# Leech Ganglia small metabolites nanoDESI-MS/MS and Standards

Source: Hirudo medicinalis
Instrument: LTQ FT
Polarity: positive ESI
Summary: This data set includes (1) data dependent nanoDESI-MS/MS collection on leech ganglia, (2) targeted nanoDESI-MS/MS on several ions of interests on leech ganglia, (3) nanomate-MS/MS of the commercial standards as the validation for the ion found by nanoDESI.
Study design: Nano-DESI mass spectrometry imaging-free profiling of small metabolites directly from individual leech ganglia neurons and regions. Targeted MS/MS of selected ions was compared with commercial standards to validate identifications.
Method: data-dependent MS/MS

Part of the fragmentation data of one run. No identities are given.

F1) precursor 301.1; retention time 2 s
strong (>30%): 232.8 245.0 272.0 282.9
medium (5-30%): 170.9 211.0 212.0 226.1 232.0 240.2 246.1 255.1 259.0 272.9 276.7 277.8 281.9 283.9 300.9
weak (<5%): 99.9 189.0 213.1 225.1 254.0 256.1 259.8 271.0 278.7

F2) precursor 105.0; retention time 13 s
strong (>30%): 86.9 92.2
medium (5-30%): 58.0 60.0 61.9 63.9 76.0 78.9 83.4 84.9 86.0 92.9 93.4 101.2 102.2
weak (<5%): 61.0 76.9 77.9 84.0 93.9

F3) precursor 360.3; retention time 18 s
strong (>30%): 341.1 342.9
medium (5-30%): 290.9 292.0 292.9 299.2 301.2 313.1 314.1 315.0 317.1 318.8 329.2 330.9 332.1 332.9 336.8 342.0 351.1
weak (<5%): 232.9 268.2 289.2 297.0 303.2 316.0 318.1 323.1 344.3

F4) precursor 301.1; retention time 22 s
strong (>30%): 232.8 245.0 272.0 282.9
medium (5-30%): 170.9 211.0 212.0 226.1 232.0 240.2 246.0 255.0 258.9 272.9 276.8 277.8 282.0 283.9 301.0
weak (<5%): 100.0 225.1 254.0 256.1 256.9 258.0 259.9 271.0 291.0

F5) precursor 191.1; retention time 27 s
strong (>30%): 144.8 149.8 172.9
medium (5-30%): 100.9 114.8 118.9 135.0 148.8 167.7 173.9
weak (<5%): 107.0 121.0 131.0 145.9 147.0 163.0 166.8 168.9 172.0

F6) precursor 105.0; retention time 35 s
strong (>30%): 86.9 92.3 93.1
medium (5-30%): 58.0 60.0 61.9 63.9 76.0 77.0 78.9 83.3 84.1 85.0 86.0 93.9 101.3 102.4
weak (<5%): 61.0 62.9 77.9 88.0

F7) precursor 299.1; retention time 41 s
strong (>30%): 210.9 271.0
medium (5-30%): 212.1 225.0 256.8 272.0 274.7 280.1 281.0 282.0
weak (<5%): 186.2 253.0 276.8

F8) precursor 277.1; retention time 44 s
strong (>30%): 202.9
medium (5-30%): 230.0 230.8 235.1 257.9 258.9 276.8
weak (<5%): 164.9 202.4 209.0 240.9 248.8 252.9 260.0

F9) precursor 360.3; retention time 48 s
strong (>30%): 341.0 342.0 342.9
medium (5-30%): 291.0 291.9 292.9 301.2 310.9 313.1 315.1 317.1 319.0 330.8 332.9 336.9 351.0 358.8
weak (<5%): 233.0 268.3 287.1 289.0 296.9 303.1 314.1 315.9 318.1 329.2 331.8

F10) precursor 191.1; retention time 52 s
strong (>30%): 144.8 149.8 172.9
medium (5-30%): 100.9 114.9 119.0 135.0 148.8 167.7
weak (<5%): 121.0 131.1 145.9 147.0 162.9 166.9 168.9 172.0 173.9

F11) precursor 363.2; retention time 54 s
strong (>30%): 226.8 246.8
medium (5-30%): 148.9 246.2 264.9 294.9 305.1 317.0 344.0 344.9 345.9
weak (<5%): 251.1 334.8 362.9

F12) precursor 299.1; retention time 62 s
strong (>30%): 210.9 271.0
medium (5-30%): 212.1 225.0 256.9 272.0 274.7 280.0 280.9
weak (<5%): 186.2 225.9 253.0 276.8 282.0

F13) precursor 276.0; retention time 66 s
strong (>30%): 256.8
medium (5-30%): 106.9 217.0 229.0 246.9 251.8 257.8 258.8
weak (<5%): 207.0 219.1 231.1 231.9 233.1 233.9 234.9 252.8

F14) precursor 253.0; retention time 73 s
strong (>30%): 234.0 234.9
medium (5-30%): 175.1 185.0 193.1 197.1 197.9 207.1 211.0 217.2 223.9 225.0 228.9 243.0
weak (<5%): 135.1 170.1 171.1 179.9 192.0 195.1 196.1 206.1 208.1 209.1 210.2 211.9 229.9 236.1

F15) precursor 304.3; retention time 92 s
strong (>30%): 212.1 285.0 286.0 286.9
medium (5-30%): 90.9 135.0 168.9 213.2 215.1 218.9 235.0 236.0 236.9 243.0 245.1 247.1 249.1 257.0 258.0 259.1 260.0 261.1 262.8 274.9 275.9 276.8 280.8 303.9

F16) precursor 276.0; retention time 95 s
strong (>30%): 256.9
medium (5-30%): 107.0 217.1 229.0 246.8 251.8 257.9 258.9
weak (<5%): 207.0 231.1 232.0 234.0 234.9 252.8

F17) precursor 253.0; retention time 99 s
strong (>30%): 175.1 211.0 234.0 234.9
medium (5-30%): 135.1 170.1 180.0 192.1 193.1 196.1 197.1 197.9 207.1 208.1 209.0 210.0 217.1 222.1 224.0 224.9 228.9 236.1 243.0
weak (<5%): 171.1 181.0 185.0 195.1 211.9

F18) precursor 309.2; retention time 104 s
strong (>30%): 221.0 240.8 263.1 291.0
medium (5-30%): 111.0 222.1 251.1 255.2 264.1 265.0 267.0 273.2 281.0 285.8 286.9 290.0 292.1 308.9
weak (<5%): 117.0 135.0 175.0 199.1 237.1 242.0 249.1 262.1 268.0 284.8

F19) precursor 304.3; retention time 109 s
strong (>30%): 285.0 286.0 286.9
medium (5-30%): 168.9 212.1 218.9 235.0 236.0 236.9 245.1 247.2 249.1 256.9 258.0 259.1 260.0 261.1 262.9 274.9 276.9 280.8 303.9
weak (<5%): 90.9 192.7 213.1 233.1 241.1 243.1

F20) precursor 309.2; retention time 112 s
strong (>30%): 221.0 240.9 263.1 291.1
medium (5-30%): 110.9 175.1 242.0 249.2 255.2 264.0 265.0 267.1 273.3 281.1 285.8 286.9 290.1 292.1
weak (<5%): 117.0 193.1 199.1 222.1 237.1 240.2 251.1 262.2 284.9 309.0

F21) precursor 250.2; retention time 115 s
strong (>30%): 191.1 209.0 221.0 222.8 231.0 232.0 233.0 240.9
medium (5-30%): 137.0 152.9 161.1 164.9 173.0 175.1 176.0 177.0 193.0 203.1 203.9 205.0 206.0 206.9 208.1 215.0 222.0 226.8 227.8 228.9

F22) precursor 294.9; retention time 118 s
strong (>30%): 226.8 276.9
medium (5-30%): 266.9 276.0 294.8
weak (<5%): 225.1 239.1 249.0 250.0 252.9 259.1 265.9 272.9 278.0

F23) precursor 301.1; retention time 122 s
strong (>30%): 232.8 245.0 282.8 283.9
medium (5-30%): 171.0 235.0 240.3 246.1 255.1 256.9 272.9 278.8 284.9 300.9
weak (<5%): 213.0 234.0 239.0 259.2 261.0 275.0

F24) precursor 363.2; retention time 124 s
strong (>30%): 226.8 246.7
medium (5-30%): 148.9 264.9 294.9 305.1 317.0 343.9 344.9 346.0
weak (<5%): 251.1 318.1 334.6

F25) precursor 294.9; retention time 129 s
strong (>30%): 226.8 276.9
medium (5-30%): 266.8 276.0 294.9
weak (<5%): 221.1 225.1 237.0 249.0 250.0 251.0 253.0 259.2 265.9 278.1

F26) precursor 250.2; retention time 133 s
strong (>30%): 161.0 176.0 191.1 193.1 205.9 209.0 221.0 222.9 231.0 232.0 233.1 240.9
medium (5-30%): 153.0 165.0 173.0 175.1 177.1 189.1 203.0 204.0 205.0 207.1 208.1 209.9 221.9 226.9 227.8 228.9

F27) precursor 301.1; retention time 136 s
strong (>30%): 232.8 245.0 282.9 283.9
medium (5-30%): 170.9 240.2 246.0 255.0 257.0 272.9 278.8 284.9 300.8
weak (<5%): 211.0 217.1 231.0 235.0 255.9 259.2 260.5 274.9

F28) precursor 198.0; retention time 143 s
strong (>30%): 179.0 179.9
medium (5-30%): 109.0 116.0 122.9 137.1 140.9 151.0 154.1 155.8 156.9 161.0 173.8 180.9 197.8
weak (<5%): 83.0 95.0 97.0 100.0 111.0 113.0 126.9 130.0 138.9 153.0 154.9 169.1 171.0

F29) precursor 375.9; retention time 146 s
strong (>30%): 352.6 356.8
medium (5-30%): 298.8 308.9 328.9 331.1 334.8 358.0 359.0 365.9
weak (<5%): 307.0 330.1 347.0 353.1 366.8 375.8

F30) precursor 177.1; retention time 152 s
strong (>30%): 120.9 148.9 158.9
medium (5-30%): 80.9 94.9 106.9 107.8 134.9 157.9
weak (<5%): 93.0 100.9 102.0 109.0 119.9 131.0 133.0 134.0 159.9 176.8

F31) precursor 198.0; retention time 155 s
strong (>30%): 179.0 179.9
medium (5-30%): 116.0 122.9 129.9 137.0 141.0 151.0 155.9 156.8 180.9 197.9
weak (<5%): 83.0 95.0 109.0 113.0 127.0 138.9 153.0 154.0 154.9 161.0 169.0 173.9

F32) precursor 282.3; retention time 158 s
strong (>30%): 247.2 265.1
medium (5-30%): 134.0 263.1 264.1
weak (<5%): 109.0 128.0 135.1 137.1 142.0 149.1 151.0 156.0 163.0 165.0 170.0 177.1 184.0 191.1 198.1 206.9 210.0 211.1 212.1 226.1 234.9 266.0 267.0

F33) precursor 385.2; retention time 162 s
strong (>30%): 287.0 340.8 365.9 366.9
medium (5-30%): 171.0 273.0 288.1 316.1 317.0 322.8 324.3 337.9 339.0 339.9 342.9 355.6 356.8 357.9 360.8 361.8 367.9
weak (<5%): 172.1 173.1 272.0 321.9 341.9 344.0 384.9

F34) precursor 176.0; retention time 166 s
strong (>30%): 107.8 156.9
medium (5-30%): 105.0 118.9 128.9 130.9 132.9 133.9 135.0 146.9 152.9 157.9 158.9
weak (<5%): 81.0 95.0 106.9 130.0 143.0 148.0 148.9 151.8 154.9

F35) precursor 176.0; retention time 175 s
strong (>30%): 107.8 156.9
medium (5-30%): 105.0 118.9 128.9 130.9 132.9 133.9 134.8 146.9 152.9 157.9 158.9
weak (<5%): 81.0 95.0 106.9 120.0 123.9 130.0 143.0 147.9 148.9 152.0 154.9 163.4 166.9

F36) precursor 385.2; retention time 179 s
strong (>30%): 287.0 340.9 365.9 366.9
medium (5-30%): 170.9 172.0 273.0 288.0 316.1 317.0 322.8 324.3 337.9 338.9 339.9 341.9 342.9 355.8 356.8 357.8 360.9 361.9 367.9 384.9
weak (<5%): 173.1 272.1 321.9 369.0

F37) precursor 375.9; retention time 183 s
strong (>30%): 352.6 356.8 359.0
medium (5-30%): 298.9 307.0 308.9 329.0 334.9 357.9 365.8 366.9
weak (<5%): 319.1 330.0 331.1 346.9 347.9 349.0 375.9

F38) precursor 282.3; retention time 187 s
strong (>30%): 247.2 265.1
medium (5-30%): 133.9 211.0 263.0 264.1
weak (<5%): 123.0 128.1 135.1 137.1 149.0 151.0 156.1 163.1 165.0 170.1 177.1 184.0 191.1 198.2 206.9 210.1 212.1 226.2 235.0 246.2 266.0 267.0

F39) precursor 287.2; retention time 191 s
strong (>30%): 240.8 268.0 268.9
medium (5-30%): 150.0 150.8 170.0 217.9 219.0 241.9 276.8
weak (<5%): 152.0 157.0 175.0 214.0 240.0 243.0 258.0 258.9 262.9 263.9 270.0

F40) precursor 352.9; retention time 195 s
strong (>30%): 324.8 334.0 335.1
medium (5-30%): 216.9 226.0 275.0 277.1 278.2 282.1 285.0 306.0 306.9 308.0 309.1 323.9 325.9 336.2
weak (<5%): 227.0 264.0 271.1 276.0 281.2 283.1 284.0 310.0 317.3 343.9 352.8

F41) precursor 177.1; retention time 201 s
strong (>30%): 120.9 148.9 158.9 159.9
medium (5-30%): 80.9 94.9 106.9 107.8 132.9 134.9 157.9
weak (<5%): 59.9 101.0 102.0 109.0 115.9 116.9 120.0 131.0 134.0 135.8 160.9 176.9

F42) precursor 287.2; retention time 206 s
strong (>30%): 149.9 170.0 218.9 240.8 268.0 268.9
medium (5-30%): 150.8 152.0 156.9 214.1 217.9 226.0 241.9 270.1 286.9
weak (<5%): 171.1 175.0 222.8 225.0 227.0 229.0 240.0 243.0 251.0 258.0 259.0 263.0 276.9

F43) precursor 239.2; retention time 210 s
strong (>30%): 150.9 162.9 193.9 220.0 221.0 221.9
medium (5-30%): 90.9 110.9 120.0 123.0 126.0 133.0 135.0 158.1 177.0 179.0 180.0 181.0 192.0 193.0 195.1 196.1 203.1 210.0 210.9 211.9 216.9 234.9

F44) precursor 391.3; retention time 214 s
strong (>30%): 148.9 260.5 278.9
medium (5-30%): 166.9 230.1 247.2 255.9 261.1 264.8 275.0 281.1 322.9 333.0 344.9 373.2 374.1
weak (<5%): 162.0 199.1 216.8 259.4 264.1 273.9 275.9 295.0 323.9 333.9 345.9 375.2

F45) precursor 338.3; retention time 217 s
strong (>30%): 303.2 321.2 322.2
medium (5-30%): 177.0 212.1 219.1 222.8 226.1 240.1 254.1 271.0 280.9 282.1 293.0 304.2
weak (<5%): 135.1 149.0 156.1 160.1 163.0 170.0 184.2 191.2 198.2 268.2 278.9 280.0 320.1

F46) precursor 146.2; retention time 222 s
strong (>30%): 71.9 129.0
medium (5-30%): 57.9 59.9 74.9 86.9 112.0
weak (<5%): 129.9

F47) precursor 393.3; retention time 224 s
strong (>30%): 134.0 148.9 149.9 216.8 256.7 261.8 266.7 280.0 281.1 324.8 374.0 375.0
medium (5-30%): 168.0 218.9 260.5 264.8 273.9 274.9 275.9 276.9 279.0 282.1 322.2 323.2 334.0 335.0 346.9 356.8

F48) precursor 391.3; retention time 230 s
strong (>30%): 148.9 260.7 278.9
medium (5-30%): 149.9 166.9 216.8 256.7 259.9 264.8 266.7 274.9 280.1 281.1 322.8 324.7 373.1 374.1
weak (<5%): 255.9 261.8 273.9 275.9 295.0 332.8 334.9 345.0 345.9 355.9 375.1

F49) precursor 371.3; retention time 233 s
strong (>30%): 129.0 146.9 254.7 258.9 268.3 352.0 353.0 355.0
medium (5-30%): 111.0 158.0 197.0 225.2 234.9 240.7 301.9 302.9 311.0 311.9 313.0 324.0 324.9 325.9 327.0 328.1 329.2 334.8 342.0 354.0

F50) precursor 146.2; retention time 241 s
strong (>30%): 71.9 129.0
medium (5-30%): 57.9 74.9 86.8 112.0
weak (<5%): 59.9

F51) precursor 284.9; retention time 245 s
strong (>30%): 216.8 225.9
medium (5-30%): 163.9 165.8 168.9 198.8 213.0 226.9 240.0 266.0 266.9
weak (<5%): 164.9 215.9 224.9 238.0 238.9 242.9 246.9 248.0 249.0 256.0 260.9
